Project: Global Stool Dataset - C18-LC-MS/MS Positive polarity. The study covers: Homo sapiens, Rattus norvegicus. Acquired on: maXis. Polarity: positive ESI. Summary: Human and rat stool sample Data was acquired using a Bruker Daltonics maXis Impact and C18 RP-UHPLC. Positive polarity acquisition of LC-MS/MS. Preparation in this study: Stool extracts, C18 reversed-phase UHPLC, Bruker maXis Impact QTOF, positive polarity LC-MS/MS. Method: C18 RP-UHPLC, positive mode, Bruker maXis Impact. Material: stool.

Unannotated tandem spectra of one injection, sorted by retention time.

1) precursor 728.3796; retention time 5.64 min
120.079: 63
125.068: 84
126.088: 76
136.073: 108
156.074: 77
159.091: 123
168.096: 90
180.097: 285
185.160: 639
186.160: 109
213.155: 999
214.157: 213
233.117: 72
235.137: 238
256.140: 152
259.154: 73
263.134: 75
267.200: 61
268.136: 70
284.134: 94
312.221: 522
313.225: 71
385.182: 61
469.251: 84
491.241: 145
491.744: 79
573.281: 94
698.348: 141

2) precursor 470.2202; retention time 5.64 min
168.099: 46
180.099: 290
285.117: 42
303.162: 48
345.138: 999
346.140: 149
347.148: 62

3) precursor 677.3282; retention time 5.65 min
126.089: 401
166.082: 272
168.097: 292
169.096: 231
170.078: 220
180.097: 807
181.131: 363
182.074: 220
196.094: 209
222.073: 242
237.127: 358
273.157: 206
291.163: 363
303.169: 358
306.089: 218
321.138: 362
323.157: 226
324.101: 999
325.103: 244
335.153: 453
350.210: 252
353.165: 616
405.194: 207
409.158: 228
458.300: 462
474.216: 205
500.229: 372
518.243: 369

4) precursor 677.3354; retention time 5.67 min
126.090: 423
166.062: 207
166.086: 227
168.100: 236
180.099: 836
196.096: 303
222.075: 228
237.134: 250
289.151: 349
291.133: 213
303.165: 250
306.094: 336
323.152: 210
324.106: 999
325.106: 205
353.169: 565
409.160: 259
417.189: 227
431.182: 206
458.308: 230
474.217: 246
500.236: 525
516.223: 221
518.252: 288
532.260: 297
534.243: 280
617.320: 275
643.316: 227

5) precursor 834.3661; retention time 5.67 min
180.100: 999
181.103: 200
305.183: 134
530.190: 177
531.194: 52

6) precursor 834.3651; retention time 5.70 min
180.100: 999
181.103: 138
305.183: 126
530.190: 183
531.193: 61

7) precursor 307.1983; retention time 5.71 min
122.095: 717
123.098: 70
126.090: 57
136.110: 47
164.105: 157
182.115: 999
183.118: 92
247.176: 156

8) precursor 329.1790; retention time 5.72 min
108.080: 33
122.094: 115
123.098: 31
124.076: 50
126.090: 38
136.107: 33
148.070: 134
149.074: 26
164.103: 59
165.103: 33
174.052: 41
182.116: 135
183.121: 51
186.111: 27
191.083: 34
196.095: 27
204.093: 59
209.016: 27
220.059: 95
221.063: 47
238.070: 57
239.073: 34
242.062: 26
255.073: 32
256.082: 29
270.242: 28
278.161: 29
329.179: 999

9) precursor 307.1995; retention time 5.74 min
108.079: 45
122.096: 673
123.098: 75
126.089: 49
136.109: 48
164.104: 163
182.115: 999
183.118: 105
247.176: 151

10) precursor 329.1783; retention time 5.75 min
108.075: 64
122.092: 77
123.101: 67
126.089: 40
127.092: 42
135.082: 36
145.064: 45
148.071: 101
151.038: 38
171.068: 35
171.112: 47
180.097: 50
181.104: 38
182.114: 88
183.117: 58
204.096: 66
210.070: 41
211.144: 48
221.069: 70
238.067: 55
247.166: 36
248.190: 35
256.081: 57
257.155: 71
269.147: 35
282.069: 43
301.143: 36
329.178: 999

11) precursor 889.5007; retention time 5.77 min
199.140: 59
199.175: 78
227.170: 387
228.174: 61
261.117: 67
263.134: 60
277.148: 61
302.144: 999
303.147: 184
312.221: 97
326.237: 491
327.239: 103
362.200: 61
376.215: 130
390.230: 101
397.309: 90
425.304: 323
426.306: 85
444.277: 60
465.204: 306
466.210: 92
475.283: 101
489.296: 187
490.298: 83
560.369: 104
588.363: 305
589.367: 108
889.500: 104

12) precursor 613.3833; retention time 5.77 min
122.094: 105
126.090: 41
164.104: 85
180.097: 406
181.100: 101
182.113: 999
183.116: 145
247.174: 296
248.178: 59
289.184: 47
303.164: 44
304.165: 73
305.174: 85
307.195: 703
308.198: 168
319.155: 51

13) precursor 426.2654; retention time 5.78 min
120.082: 76
122.096: 76
124.078: 52
126.090: 86
136.105: 47
150.089: 101
156.071: 49
168.096: 70
174.078: 61
178.078: 49
179.091: 50
180.099: 182
182.092: 47
190.081: 46
197.132: 46
200.118: 50
235.113: 66
241.155: 70
251.129: 46
272.149: 64
299.186: 53
300.179: 64
301.186: 999
302.131: 53
302.187: 187
303.175: 112
351.160: 58
426.267: 396

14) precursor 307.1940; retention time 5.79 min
107.071: 41
108.079: 53
110.093: 42
122.094: 831
123.097: 103
126.088: 61
164.102: 168
180.097: 81
182.112: 999
183.115: 117
247.174: 151

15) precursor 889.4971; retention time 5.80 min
136.072: 70
199.174: 134
205.090: 79
227.169: 562
228.172: 86
261.116: 64
263.132: 67
277.148: 90
302.142: 999
303.144: 213
312.220: 87
326.236: 596
327.239: 116
345.210: 64
362.198: 87
376.213: 147
390.227: 80
397.309: 110
425.301: 356
426.304: 83
465.201: 351
466.202: 80
475.277: 148
489.294: 230
560.367: 100
588.361: 277
589.366: 94
889.495: 96

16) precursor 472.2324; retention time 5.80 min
108.077: 63
126.088: 104
144.077: 49
152.067: 55
166.082: 72
168.096: 99
180.097: 999
181.097: 119
262.104: 49
269.122: 106
275.168: 60
286.130: 54
287.131: 388
288.131: 49
293.174: 52
299.107: 51
303.155: 53
304.143: 57
329.144: 139
330.125: 159
345.134: 81
345.161: 57
347.153: 522
348.154: 124
412.215: 225
413.215: 90
470.253: 71
472.231: 340

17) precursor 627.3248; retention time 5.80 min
180.097: 150
289.145: 68
301.146: 60
303.162: 72
331.179: 47
344.163: 54
359.150: 87
363.146: 98
377.162: 999
378.164: 265
379.163: 58
466.222: 213
467.224: 77
468.238: 114
469.237: 42
484.232: 226
485.235: 74
502.242: 651
503.245: 205
504.247: 54
591.306: 98
592.305: 52
593.322: 81
609.316: 58
627.322: 52

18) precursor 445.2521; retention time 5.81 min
105.066: 219
107.081: 132
120.080: 127
126.088: 139
128.065: 200
131.085: 142
150.087: 427
153.050: 701
161.129: 295
166.082: 203
168.098: 999
171.143: 143
185.158: 200
188.065: 128
199.141: 142
199.178: 530
213.152: 157
227.167: 332
246.108: 139
271.198: 181
273.214: 254
293.179: 298
302.142: 280
303.153: 159
381.270: 129
428.307: 546
429.310: 252
430.315: 375

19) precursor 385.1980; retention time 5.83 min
107.045: 104
119.081: 66
126.088: 46
139.044: 53
151.074: 45
157.093: 89
158.091: 84
159.089: 55
161.087: 45
168.097: 49
172.109: 48
173.091: 54
180.095: 71
185.121: 49
187.094: 43
191.099: 59
198.081: 41
200.097: 88
201.107: 106
213.155: 66
260.118: 999
261.122: 104
286.181: 68
287.188: 43
303.160: 45
351.220: 53
353.222: 44

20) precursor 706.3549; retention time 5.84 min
126.086: 26
166.078: 20
168.094: 39
180.095: 103
289.108: 74
293.174: 25
307.186: 22
329.171: 22
331.141: 17
343.148: 58
368.123: 20
395.175: 23
397.159: 21
397.244: 22
413.168: 22
415.160: 17
431.164: 78
432.175: 31
433.207: 22
439.171: 90
455.190: 20
456.195: 62
476.227: 23
538.249: 18
581.276: 237
582.281: 93
704.353: 18
706.356: 999

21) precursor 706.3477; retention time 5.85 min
126.084: 34
129.095: 35
166.079: 38
168.093: 26
180.092: 158
181.094: 27
194.067: 31
289.104: 107
293.173: 41
303.155: 46
329.166: 41
343.152: 61
395.180: 28
412.163: 28
413.152: 53
431.160: 115
432.165: 38
433.172: 27
439.163: 114
456.194: 51
457.197: 30
564.234: 34
564.240: 28
581.269: 278
582.270: 85
583.282: 31
704.326: 43
706.347: 999

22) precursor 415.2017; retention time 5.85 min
93.040: 47
108.076: 116
121.033: 113
123.038: 136
131.042: 72
135.073: 61
137.053: 983
138.058: 169
139.043: 999
140.045: 76
145.056: 45
150.083: 105
151.083: 46
156.067: 45
166.079: 108
168.094: 412
169.098: 70
180.094: 176
188.097: 84
232.084: 62
233.152: 52
246.098: 48
256.119: 62
290.122: 149
292.104: 95
293.171: 109
397.195: 49
415.201: 435

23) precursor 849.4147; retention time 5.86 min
125.064: 203
136.069: 581
159.082: 139
166.078: 249
171.140: 603
180.093: 530
199.134: 768
199.169: 444
200.175: 150
213.150: 213
227.164: 999
228.166: 203
256.130: 202
284.125: 133
307.190: 131
312.213: 226
326.227: 779
327.229: 219
362.188: 203
408.691: 133
425.291: 254
468.230: 175
475.273: 157
489.285: 237
555.743: 169
595.328: 175
672.792: 292
754.825: 171

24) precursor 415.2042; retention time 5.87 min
121.034: 102
137.054: 999
138.057: 107
139.044: 722
140.047: 61
415.204: 271

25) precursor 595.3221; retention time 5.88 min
166.078: 66
180.093: 97
300.168: 61
344.157: 47
345.164: 603
346.167: 160
470.244: 999
471.246: 307
472.247: 49
595.323: 670

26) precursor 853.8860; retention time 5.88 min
120.076: 103
125.065: 134
136.070: 926
137.074: 94
159.085: 171
166.078: 327
171.141: 797
172.145: 107
180.093: 156
199.135: 999
200.137: 131
233.115: 103
253.106: 314
256.130: 182
261.111: 83
284.125: 224
317.175: 145
362.191: 170
363.193: 102
382.138: 78
415.201: 77
595.321: 143
672.795: 310
673.294: 327
673.792: 137
674.296: 77
754.319: 128
754.827: 167

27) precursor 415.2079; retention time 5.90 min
121.035: 119
137.055: 999
138.058: 85
139.045: 572
140.048: 45
415.207: 139

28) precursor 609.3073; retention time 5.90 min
124.071: 54
180.095: 999
181.098: 122
303.159: 457
304.161: 102
317.136: 41
484.228: 55

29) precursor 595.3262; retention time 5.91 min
166.080: 58
180.095: 156
300.168: 71
309.153: 52
344.159: 69
345.167: 750
346.171: 156
470.247: 999
471.250: 328
472.249: 62
593.308: 46
595.326: 579

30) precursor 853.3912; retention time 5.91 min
125.066: 179
136.070: 947
155.061: 146
166.080: 180
171.142: 805
180.095: 575
199.135: 999
200.139: 255
256.135: 222
284.126: 179
302.140: 203
303.150: 260
305.176: 207
362.198: 150
415.202: 186
419.181: 168
470.240: 332
473.213: 151
530.234: 149
547.236: 149
547.296: 149
595.327: 870
596.329: 387
597.331: 182
672.801: 605
673.295: 300
754.329: 163
754.828: 204
